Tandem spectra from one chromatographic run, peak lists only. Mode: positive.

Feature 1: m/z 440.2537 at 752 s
> 69.0674 4
> 81.0696 9
> 95.0846 16
> 105.0704 5
> 107.0863 10
> 109.1013 17
> 121.1012 12
> 123.1154 15
> 127.1158 9
> 133.1012 8
> 135.1167 7
> 145.1023 4
> 147.1202 5
> 149.1345 6
> 151.1098 5
> 153.0909 5
> 159.1213 5
> 161.0933 5
> 161.1292 5
> 169.1199 13
> 179.1053 5
> 199.1480 5
> 211.1345 15
> 231.1475 4
> 239.1248 11
> 245.1487 5
> 255.2136 14
> 265.2007 4
> 273.2190 12
> 283.2049 6
> 289.2094 5
> 301.2166 43
> 302.2200 5
> 317.2093 5
> 319.2271 100
> 320.2299 24

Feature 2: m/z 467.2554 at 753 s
> 95.0843 10
> 105.0690 6
> 109.1027 8
> 121.1011 15
> 123.1141 12
> 127.1118 6
> 133.0992 10
> 135.0757 6
> 135.1192 6
> 145.0992 11
> 159.1152 5
> 161.0980 7
> 161.1456 7
> 163.1440 8
> 165.0870 5
> 171.1397 6
> 177.0905 17
> 187.1497 10
> 199.1581 5
> 200.1446 5
> 201.1579 9
> 217.1840 9
> 229.1679 7
> 229.2013 6
> 242.1831 5
> 245.1857 7
> 247.1644 8
> 257.2163 7
> 267.2148 10
> 269.2215 5
> 285.2183 22
> 287.2609 8
> 303.2286 100
> 304.2344 29
> 348.2891 5
> 407.2552 10

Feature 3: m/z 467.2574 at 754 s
> 81.0715 6
> 93.0683 10
> 95.0839 12
> 107.0836 9
> 109.0997 7
> 119.0866 17
> 121.0999 12
> 123.1181 10
> 133.0982 13
> 135.1157 8
> 147.1165 11
> 149.0947 9
> 159.1184 8
> 163.1465 14
> 165.1386 7
> 173.1271 7
> 175.1144 11
> 177.1039 11
> 179.1460 7
> 189.1309 9
> 190.1309 9
> 191.1105 6
> 191.1443 7
> 201.1664 7
> 225.1618 8
> 237.1098 7
> 267.2097 17
> 269.2443 9
> 285.2182 51
> 286.2249 10
> 287.2375 13
> 303.2306 100
> 304.2386 32
> 389.2383 6
> 407.2362 9
> 411.9967 6

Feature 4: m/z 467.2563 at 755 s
> 93.0704 6
> 95.0840 8
> 97.0960 6
> 99.0761 6
> 107.0854 13
> 109.1018 16
> 119.0836 12
> 121.0986 7
> 135.0804 12
> 135.1219 14
> 144.0988 6
> 145.1027 9
> 147.1168 7
> 149.1322 11
> 151.1087 7
> 159.1148 8
> 161.1334 7
> 163.1042 6
> 165.1283 7
> 169.1030 8
> 173.1324 8
> 175.1440 9
> 177.0867 6
> 201.1717 7
> 244.2042 9
> 267.2133 8
> 269.2260 7
> 285.2174 39
> 287.2311 7
> 303.2343 100
> 304.2325 23
> 305.2317 6
> 363.2529 7
> 389.2203 7
> 407.2457 7
> 407.3037 9

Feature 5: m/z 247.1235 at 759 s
> 83.0495 100
> 84.0531 7
> 85.0638 14
> 91.0541 3
> 93.0699 4
> 95.0128 69
> 95.0924 3
> 99.0434 14
> 107.0853 2
> 109.0664 3
> 117.0689 2
> 121.1015 14
> 165.0926 7
> 167.0746 3

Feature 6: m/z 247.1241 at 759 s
> 83.0488 100
> 84.0541 6
> 85.0642 11
> 91.0530 3
> 93.0699 4
> 95.0130 63
> 99.0469 4
> 105.0700 4
> 119.0889 2
> 121.1017 10
> 147.0791 4
> 149.0576 3
> 165.0910 6
> 171.0769 2

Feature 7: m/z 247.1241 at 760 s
> 71.0502 2
> 79.0535 3
> 83.0490 100
> 84.0494 4
> 85.0626 6
> 93.0692 5
> 95.0133 61
> 99.0460 7
> 119.0826 4
> 121.1024 10
> 165.0939 4
> 167.0737 2

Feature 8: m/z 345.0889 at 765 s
> 135.0526 3
> 161.0572 4
> 253.0507 9
> 256.0734 2
> 257.0556 3
> 281.0460 27
> 282.0448 8
> 282.0789 6
> 283.0500 6
> 284.0645 14
> 285.0699 3
> 287.0548 62
> 288.0513 8
> 289.0855 2
> 299.0503 3
> 300.0576 7
> 301.0651 3
> 302.0875 3
> 311.0534 11
> 312.0621 85
> 313.0648 18
> 314.0695 2
> 315.0517 38
> 316.0450 6
> 329.0634 82
> 329.6749 2
> 330.0714 100
> 331.0772 28
> 331.1421 3
> 332.0884 3

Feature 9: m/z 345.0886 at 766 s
> 135.0459 3
> 253.0466 5
> 281.0427 38
> 282.0480 6
> 283.0630 3
> 284.0665 11
> 285.0682 2
> 287.0549 47
> 288.0594 6
> 300.0645 5
> 301.0631 2
> 302.0745 2
> 311.0509 6
> 312.0608 72
> 313.0657 15
> 315.0497 36
> 316.0535 4
> 329.0643 71
> 330.0718 100
> 331.0737 21
> 332.0763 3

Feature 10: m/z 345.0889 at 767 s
> 253.0481 4
> 281.0436 32
> 282.0472 6
> 284.0667 9
> 287.0544 40
> 288.0580 6
> 299.0567 2
> 300.0625 5
> 311.0564 5
> 312.0619 74
> 313.0656 13
> 314.0656 2
> 315.0491 33
> 316.0519 6
> 329.0650 65
> 330.0729 100
> 331.0735 16
> 332.0757 3

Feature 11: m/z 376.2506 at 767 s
> 209.1232 44
> 292.2003 100
> 293.1742 43
> 302.1872 65
> 336.3666 27

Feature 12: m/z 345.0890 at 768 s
> 253.0478 4
> 281.0435 37
> 282.0473 5
> 284.0680 10
> 287.0540 45
> 288.0571 7
> 299.0551 2
> 300.0631 4
> 311.0555 6
> 312.0626 75
> 313.0650 16
> 314.0709 2
> 315.0489 35
> 316.0523 6
> 329.0648 67
> 330.0722 100
> 331.0755 17
> 332.0791 2

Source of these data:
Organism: Eremophila ramiflora
Mass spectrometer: micrOTOF-Q II
Study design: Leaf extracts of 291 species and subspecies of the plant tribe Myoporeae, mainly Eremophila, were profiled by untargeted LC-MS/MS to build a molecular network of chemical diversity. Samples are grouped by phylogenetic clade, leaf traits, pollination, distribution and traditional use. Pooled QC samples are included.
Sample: setting: eremean; phylogenetic clade: h11; material: leaf extract
Title: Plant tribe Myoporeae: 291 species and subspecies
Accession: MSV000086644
